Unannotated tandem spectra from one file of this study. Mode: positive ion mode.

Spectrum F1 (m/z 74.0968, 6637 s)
[
(44.0500 315)
(45.0578 86)
(46.0654 999)
(74.0964 135)
]

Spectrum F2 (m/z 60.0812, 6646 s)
[
(44.0501 999)
(45.0578 223)
(60.0813 138)
]

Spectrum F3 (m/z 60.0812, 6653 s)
[
(43.0178 35)
(43.0287 44)
(43.0546 41)
(44.0498 999)
(45.0581 343)
(60.0814 237)
]

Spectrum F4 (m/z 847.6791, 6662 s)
[
(46.0658 137)
(47.0683 8)
(69.0707 5)
(74.0961 5)
(285.2380 7)
(521.4505 6)
(543.4383 7)
(565.4260 8)
(575.5050 6)
(593.4476 6)
(685.6448 7)
(847.6758 999)
]

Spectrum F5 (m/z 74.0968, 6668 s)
[
(44.0498 217)
(46.0654 999)
(58.0653 37)
(74.0967 187)
]

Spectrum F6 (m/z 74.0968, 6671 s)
[
(44.0499 358)
(46.0654 999)
(74.0964 182)
]

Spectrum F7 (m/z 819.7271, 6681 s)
[
(46.0656 489)
(519.4392 208)
(520.4425 410)
(521.4507 110)
(522.4613 171)
(523.4622 31)
(547.4724 444)
(548.4751 999)
(549.4764 103)
(574.4886 102)
(575.5010 100)
(576.5068 294)
(601.5189 44)
(602.5219 104)
(802.6967 50)
(819.7241 301)
]

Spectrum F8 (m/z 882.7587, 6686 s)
[
(59.0608 50)
(109.0995 28)
(111.1177 30)
(119.0866 38)
(121.0515 22)
(166.0586 31)
(262.2563 45)
(282.2330 39)
(370.3574 36)
(392.2882 33)
(560.4709 26)
(561.4139 35)
(573.4781 74)
(583.5358 21)
(585.4680 22)
(587.3785 26)
(597.4847 31)
(598.4855 39)
(601.5082 33)
(605.5359 59)
(621.4752 30)
(736.5925 26)
(786.6750 35)
(864.8143 154)
(864.8928 24)
(865.6938 80)
(865.8170 38)
(882.7516 999)
]

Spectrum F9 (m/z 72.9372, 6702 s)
[
(41.0394 59)
(42.0329 25)
(43.0176 61)
(43.0370 41)
(44.0120 39)
(44.0492 55)
(45.0340 230)
(55.0539 32)
(55.9346 408)
(72.9374 999)
]

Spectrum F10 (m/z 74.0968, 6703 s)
[
(44.0499 401)
(45.0578 59)
(46.0655 999)
(74.0967 232)
]

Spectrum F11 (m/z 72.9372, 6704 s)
[
(41.0390 82)
(42.0337 59)
(43.0171 37)
(44.0145 42)
(44.0512 109)
(44.0633 20)
(45.0340 273)
(55.9345 320)
(55.9565 84)
(56.0562 109)
(56.2486 13)
(56.2982 10)
(57.9340 53)
(70.0657 38)
(72.9371 999)
]

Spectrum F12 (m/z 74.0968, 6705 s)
[
(44.0497 373)
(45.0571 60)
(46.0655 999)
(74.0962 264)
]

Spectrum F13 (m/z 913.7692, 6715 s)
[
(600.5060 31)
(601.5173 537)
(602.5222 999)
(603.5241 117)
(614.4871 58)
(616.5002 34)
(896.7410 125)
(913.7571 43)
]

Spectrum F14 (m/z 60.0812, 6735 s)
[
(43.0178 30)
(44.0500 999)
(45.0577 244)
(60.0811 157)
]

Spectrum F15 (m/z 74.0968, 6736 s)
[
(44.0499 310)
(45.0575 61)
(46.0655 999)
(74.0962 258)
]

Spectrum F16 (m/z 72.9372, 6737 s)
[
(41.0397 21)
(41.2717 24)
(42.0330 87)
(43.0171 77)
(43.0375 42)
(44.0125 77)
(44.0499 41)
(44.9966 57)
(45.0345 155)
(55.9346 483)
(56.0490 56)
(70.4853 18)
(72.9370 999)
]

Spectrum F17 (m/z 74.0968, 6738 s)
[
(44.0500 234)
(46.0655 999)
(74.0963 182)
]

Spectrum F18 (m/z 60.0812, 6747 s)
[
(43.0171 45)
(44.0501 999)
(45.0576 206)
(60.0816 323)
]

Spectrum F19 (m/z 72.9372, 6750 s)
[
(40.0309 82)
(41.0381 58)
(42.0331 77)
(43.0172 96)
(43.0411 35)
(44.0500 66)
(44.9961 80)
(45.0340 259)
(45.0545 31)
(55.9343 935)
(57.0580 65)
(70.0630 61)
(72.9369 999)
]

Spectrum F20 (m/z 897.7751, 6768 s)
[
(46.0656 999)
(47.0690 54)
(897.7661 131)
]

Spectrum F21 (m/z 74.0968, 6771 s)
[
(44.0501 302)
(45.0578 68)
(46.0655 999)
(74.0969 128)
]

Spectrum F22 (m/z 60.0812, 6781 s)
[
(43.0178 144)
(43.0291 54)
(44.0215 35)
(44.0500 999)
(45.0574 395)
(60.0814 264)
]

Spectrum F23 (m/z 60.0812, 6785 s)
[
(43.0177 50)
(44.0501 999)
(45.0577 209)
(60.0810 109)
]

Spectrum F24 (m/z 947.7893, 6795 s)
[
(46.0656 999)
(47.0682 35)
(947.7828 131)
]

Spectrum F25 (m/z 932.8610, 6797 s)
[
(46.0657 999)
(932.8608 118)
]

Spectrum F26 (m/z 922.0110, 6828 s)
[
(46.0656 999)
(922.0091 241)
]

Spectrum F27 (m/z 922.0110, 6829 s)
[
(46.0657 999)
(922.0085 277)
]

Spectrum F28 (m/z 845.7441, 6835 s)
[
(46.0655 216)
(95.0851 44)
(237.2209 37)
(263.2376 62)
(545.4568 162)
(546.4592 336)
(547.4706 489)
(548.4748 946)
(549.4780 97)
(573.4880 369)
(574.4904 999)
(575.4918 92)
(576.5084 36)
(599.5018 39)
(600.5056 81)
(601.5182 98)
(602.5220 265)
(828.7127 194)
(845.7402 556)
]

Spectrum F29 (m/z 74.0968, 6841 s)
[
(42.0338 45)
(44.0500 286)
(46.0654 999)
(74.0964 154)
]

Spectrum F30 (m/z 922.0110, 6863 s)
[
(46.0655 999)
(922.0093 907)
]

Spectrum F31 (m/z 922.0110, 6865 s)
[
(46.0655 829)
(922.0086 999)
]

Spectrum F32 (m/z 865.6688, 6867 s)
[
(123.1160 9)
(128.1041 10)
(188.1218 8)
(197.0772 8)
(202.0583 13)
(238.1064 8)
(272.1695 6)
(313.2711 5)
(371.0871 10)
(385.2261 7)
(551.4888 8)
(552.4969 10)
(577.4970 6)
(578.0020 7)
(593.5107 9)
(605.5439 12)
(801.9865 7)
(865.6668 999)
]

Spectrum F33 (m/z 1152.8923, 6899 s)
[
(361.2733 204)
(364.2597 225)
(484.2815 32)
(570.3911 65)
(583.5062 80)
(724.5265 999)
(725.5319 125)
(1152.8892 762)
]

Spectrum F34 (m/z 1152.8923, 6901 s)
[
(361.2725 242)
(364.2595 192)
(484.2816 56)
(583.5065 86)
(724.5251 999)
(725.5271 103)
(1152.8885 599)
]

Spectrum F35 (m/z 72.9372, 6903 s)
[
(41.0385 59)
(42.0333 55)
(43.0181 119)
(45.0334 72)
(55.0535 89)
(55.9343 999)
(56.0496 60)
(72.9371 635)
]

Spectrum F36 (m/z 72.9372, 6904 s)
[
(42.0345 70)
(42.0418 51)
(43.0179 328)
(45.0336 33)
(46.0653 152)
(55.9348 772)
(56.0461 25)
(58.0647 41)
(72.9373 999)
]

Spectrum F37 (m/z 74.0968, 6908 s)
[
(44.0501 372)
(45.0577 43)
(46.0656 999)
(74.0966 181)
]

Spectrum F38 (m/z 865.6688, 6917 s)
[
(46.0645 11)
(219.1738 5)
(264.2658 9)
(267.1978 6)
(275.1960 12)
(279.1340 5)
(357.2636 5)
(510.4062 13)
(579.5361 12)
(586.6893 19)
(590.4871 5)
(592.4191 7)
(599.5084 7)
(605.5334 6)
(609.4197 6)
(716.2535 5)
(804.5397 9)
(828.4037 9)
(831.7000 7)
(865.6669 999)
]

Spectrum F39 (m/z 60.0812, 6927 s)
[
(43.0180 39)
(44.0500 999)
(45.0574 249)
(60.0811 108)
]

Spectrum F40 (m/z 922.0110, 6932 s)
[
(46.0655 898)
(922.0089 999)
]

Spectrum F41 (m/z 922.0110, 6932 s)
[
(46.0655 896)
(922.0084 999)
]

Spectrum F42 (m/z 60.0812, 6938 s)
[
(42.0337 34)
(44.0498 999)
(45.0576 198)
(60.0808 238)
]

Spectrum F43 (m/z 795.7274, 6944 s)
[
(46.0652 32)
(71.0862 30)
(81.0700 34)
(495.4391 350)
(496.4439 625)
(497.4449 45)
(521.4560 304)
(522.4595 597)
(523.4684 147)
(524.4739 205)
(549.4868 359)
(550.4902 999)
(551.4939 91)
(577.5194 116)
(578.5212 322)
(795.7275 161)
]

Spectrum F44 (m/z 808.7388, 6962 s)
[
(81.0695 52)
(82.9904 13)
(182.9404 10)
(184.0728 287)
(185.0792 47)
(193.1179 28)
(225.0369 78)
(239.0777 44)
(336.3700 10)
(467.3815 22)
(495.4238 13)
(508.4380 87)
(512.1487 19)
(521.4532 99)
(522.4525 40)
(529.7668 21)
(549.4804 53)
(550.4963 16)
(577.5128 62)
(578.5275 34)
(579.5284 13)
(672.6712 18)
(687.4550 20)
(693.2133 35)
(749.5009 42)
(753.4367 19)
(768.1232 12)
(808.7369 999)
]

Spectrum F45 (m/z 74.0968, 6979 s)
[
(44.0500 306)
(45.0581 49)
(46.0656 999)
(74.0966 167)
]

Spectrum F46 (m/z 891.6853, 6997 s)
[
(46.0642 14)
(74.0967 8)
(114.0641 17)
(162.1078 7)
(170.1095 11)
(262.8497 16)
(263.2407 15)
(279.2152 7)
(419.2323 6)
(575.4948 5)
(577.5208 6)
(579.5347 8)
(580.5302 27)
(593.5227 5)
(603.5391 6)
(604.5403 6)
(647.5416 6)
(794.6749 8)
(811.6116 8)
(828.8107 12)
(856.7463 8)
(891.6835 999)
]

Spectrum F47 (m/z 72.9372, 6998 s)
[
(43.0178 121)
(44.0510 19)
(45.0338 105)
(55.9344 561)
(56.0503 57)
(56.1029 23)
(72.9370 999)
]

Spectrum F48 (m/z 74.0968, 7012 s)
[
(44.0500 353)
(45.0578 34)
(46.0654 999)
(74.0965 296)
]

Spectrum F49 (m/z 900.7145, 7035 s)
[
(46.0655 857)
(47.0681 57)
(900.7119 999)
]

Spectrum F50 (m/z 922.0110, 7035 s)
[
(46.0655 999)
(624.5068 40)
(904.7400 51)
(922.0087 894)
]

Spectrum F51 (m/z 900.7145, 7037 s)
[
(46.0656 865)
(47.0686 93)
(900.7111 999)
]

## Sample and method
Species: Homo sapiens
Acquired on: 6545 Q-TOF LC/MS
Study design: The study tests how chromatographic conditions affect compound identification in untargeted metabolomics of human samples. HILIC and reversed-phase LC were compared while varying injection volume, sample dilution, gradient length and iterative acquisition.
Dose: 50 uL injection
Project: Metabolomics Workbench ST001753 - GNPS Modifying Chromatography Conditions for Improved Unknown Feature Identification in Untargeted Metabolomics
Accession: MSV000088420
